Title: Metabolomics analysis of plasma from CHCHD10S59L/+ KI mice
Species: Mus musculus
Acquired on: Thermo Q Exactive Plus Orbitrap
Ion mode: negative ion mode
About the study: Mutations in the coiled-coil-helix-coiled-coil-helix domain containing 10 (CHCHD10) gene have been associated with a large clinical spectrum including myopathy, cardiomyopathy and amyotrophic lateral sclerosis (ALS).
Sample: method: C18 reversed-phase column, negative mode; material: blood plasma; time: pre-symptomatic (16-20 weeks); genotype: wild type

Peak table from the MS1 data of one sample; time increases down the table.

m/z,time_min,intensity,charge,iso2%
213.113,9.69,4.4e5,-,-
348.998,9.69,3.8e5,-,-
400.008,9.69,2.5e5,-,-
223.074,9.69,2.2e5,-,-
333.023,9.69,2.0e5,-,-
453.105,9.69,1.8e5,-,-
451.105,9.69,1.6e5,-,-
187.430,9.69,1.6e5,-,-
439.207,9.69,1.3e5,-,-
340.001,9.69,1.2e5,-,-
255.073,9.69,3.2e5,-,-
304.026,9.69,2.6e5,-,-
261.021,9.69,2.0e5,-,-
270.021,9.69,1.9e5,-,-
357.011,9.69,1.7e5,-,-
258.172,9.69,1.7e5,-,-
215.010,9.69,1.6e5,-,-
323.060,9.69,1.4e5,-,-
228.124,9.70,4.5e5,-,-
123.080,9.70,3.1e5,-,-
133.050,9.70,2.4e5,-,-
638.202,9.70,2.1e5,-,-
239.060,9.70,1.8e5,-,-
375.203,9.70,1.6e5,-,-
186.894,9.70,1.2e5,-,-
324.055,9.70,1.2e5,-,-
285.135,9.70,1.2e5,-,-
481.030,9.70,1.1e5,-,-
318.041,9.70,7.3e5,1,-
278.071,9.70,5.7e5,-,-
245.056,9.70,3.0e5,-,-
328.026,9.70,2.6e5,-,-
496.102,9.70,2.2e5,1,-
457.123,9.70,2.0e5,-,-
141.091,9.70,1.6e5,-,-
342.981,9.70,1.6e5,-,-
97.065,9.70,1.6e5,-,-
660.183,9.70,1.4e5,-,-
315.146,9.70,1.3e5,-,-
159.029,9.70,1.2e5,-,-
114.933,9.71,7.2e5,-,-
160.040,9.71,6.4e5,-,-
169.086,9.71,5.6e5,1,-
267.039,9.71,5.4e5,-,-
651.236,9.71,2.9e5,-,-
256.119,9.71,2.5e5,-,-
645.219,9.71,2.4e5,-,-
201.113,9.71,2.1e5,-,-
386.029,9.71,1.8e5,-,-
383.170,9.71,1.6e5,-,-
467.995,9.71,1.5e5,-,-
58.004,9.71,1.2e5,-,-
178.977,9.71,1.2e5,-,-
661.187,9.71,1.1e5,-,-
295.017,9.71,1.1e5,-,-
119.034,9.71,6.2e5,-,-
118.926,9.71,3.5e5,-,-
126.904,9.71,2.3e5,-,-
436.135,9.71,2.3e5,-,-
99.007,9.71,1.5e5,-,-
317.125,9.71,1.2e5,-,-
673.218,9.71,1.1e5,-,-
343.188,9.72,2.9e5,-,-
509.136,9.72,2.2e5,-,-
141.018,9.72,1.4e5,-,-
503.120,9.72,2.2e5,-,-
335.026,9.72,1.9e5,-,-
413.042,9.73,3.7e5,-,-
361.151,9.73,2.9e5,-,-
261.008,9.73,1.6e5,-,-
217.108,9.73,4.7e5,-,-
407.025,9.73,4.1e5,1,-
269.140,9.73,2.0e5,-,-
269.036,9.73,2.0e5,-,-
355.011,9.73,1.6e5,-,-
215.129,9.73,1.5e5,-,-
293.041,9.74,2.5e5,-,-
475.013,9.74,1.6e5,-,-
187.163,9.74,1.5e5,-,-
179.034,9.74,2.8e5,-,-
258.135,9.74,2.1e5,-,-
257.103,9.74,1.4e5,-,-
401.009,9.74,1.2e5,-,-
153.018,9.75,5.7e5,-,-
271.130,9.76,1.5e5,-,-
117.918,9.76,5.8e5,-,-
187.007,9.77,3.1e5,-,-
146.089,9.77,1.3e5,-,-
299.162,9.77,1.8e5,-,-
353.209,9.78,3.0e5,1,-
213.074,9.78,2.5e5,-,-
109.028,9.79,1.3e5,-,-
277.106,9.80,2.0e5,-,-
259.119,9.81,6.7e5,1,-
271.117,9.81,5.5e5,1,-
203.129,9.81,5.2e5,1,-
165.978,9.81,2.5e5,-,-
301.061,9.81,2.3e5,-,-
189.113,9.81,1.9e5,-,-
369.049,9.81,1.2e5,-,-
307.078,9.81,2.8e5,1,-
339.104,9.81,2.2e5,1,-
417.131,9.81,1.5e5,-,-
281.101,9.82,1.5e5,-,-
287.151,9.82,1.1e5,-,-
348.052,9.82,1.4e5,-,-
240.093,9.82,1.4e5,-,-
373.190,9.82,1.2e5,-,-
469.165,9.83,4.4e5,1,-
280.117,9.83,1.2e5,-,-
285.146,9.83,1.3e5,-,-
461.167,9.84,1.5e5,-,-
233.931,9.84,1.1e5,-,-
152.034,9.85,1.9e5,-,-
222.080,9.85,4.7e5,1,-
333.094,9.85,1.8e5,-,-
265.106,9.86,7.5e5,1,-
460.213,9.86,1.4e5,1,-
268.156,9.86,7.0e5,1,-
341.209,9.86,3.9e5,1,-
194.045,9.86,2.1e5,-,-
167.107,9.86,1.7e5,-,-
211.097,9.86,7.6e5,1,-
279.085,9.87,1.6e5,-,-
359.126,9.87,5.1e5,1,-
177.055,9.87,1.3e5,-,-
173.118,9.88,6.2e5,1,-
219.951,9.88,1.5e5,-,-
185.027,9.89,2.1e5,-,-
118.926,9.90,4.0e5,-,-
117.918,9.90,5.8e5,-,-
227.093,9.90,1.3e5,-,-
134.060,9.91,2.7e5,-,-
178.050,9.91,2.2e5,-,-
200.129,9.91,1.5e5,-,-
387.251,9.91,1.4e5,1,-
146.960,9.91,5.7e5,-,-
240.124,9.91,3.5e5,1,-
227.129,9.91,3.1e5,-,-
243.135,9.92,1.1e5,-,-
297.135,9.93,4.1e5,1,-
211.918,9.93,1.2e5,-,-
215.092,9.94,4.0e5,-,-
269.151,9.95,1.2e5,-,-
255.114,9.95,3.5e5,-,-
296.148,9.95,2.1e5,1,-
245.140,9.95,1.4e5,-,-
245.103,9.96,4.6e5,1,-
299.198,9.96,3.1e5,1,-
157.011,9.96,2.7e5,-,-
155.071,9.96,1.6e5,-,-
331.131,9.96,1.4e5,-,-
212.129,9.96,7.2e5,1,-
118.926,9.96,3.5e5,-,-
321.057,9.96,1.5e5,-,-
280.117,9.96,1.2e5,-,-
117.918,9.97,5.8e5,-,-
153.055,9.97,4.8e5,1,-
167.107,9.97,1.9e5,-,-
113.096,9.97,1.1e5,-,-
357.240,9.97,1.1e5,-,-
257.140,9.97,3.8e5,1,-
341.209,9.97,1.2e5,-,-
141.091,9.98,1.6e5,-,-
397.149,9.98,1.5e5,1,-
375.167,9.98,7.0e5,1,-
272.151,9.99,1.9e5,-,-
258.171,10.00,1.9e5,-,-
395.256,10.01,3.5e5,1,-
193.951,10.01,1.5e5,-,-
229.144,10.01,1.2e5,-,-
301.166,10.02,1.4e5,-,-
242.140,10.02,1.5e5,-,-
333.183,10.02,1.2e5,-,-
225.113,10.03,7.9e5,1,-
293.101,10.03,1.2e5,-,-
231.124,10.03,3.8e5,-,-
247.155,10.03,1.6e5,-,-
119.034,10.04,5.4e5,-,-
360.240,10.04,3.0e5,1,-
114.933,10.04,6.5e5,-,-
117.918,10.04,5.8e5,-,-
155.107,10.05,1.2e5,-,-
117.918,10.06,5.3e5,-,-
118.926,10.06,4.2e5,-,-
199.097,10.06,3.4e5,-,-
272.104,10.06,1.2e5,-,-
221.079,10.06,1.1e5,-,-
475.183,10.07,2.6e5,1,-
134.060,10.07,2.4e5,-,-
236.127,10.07,1.5e5,-,-
418.108,10.07,1.3e5,-,-
442.092,10.07,1.2e5,1,-
344.103,10.07,1.2e5,-,-
350.120,10.07,3.3e5,-,-
178.050,10.07,2.9e5,-,-
117.918,10.08,5.8e5,-,-
118.926,10.08,3.8e5,-,-
227.090,10.08,3.8e5,1,-
325.177,10.08,1.6e5,-,-
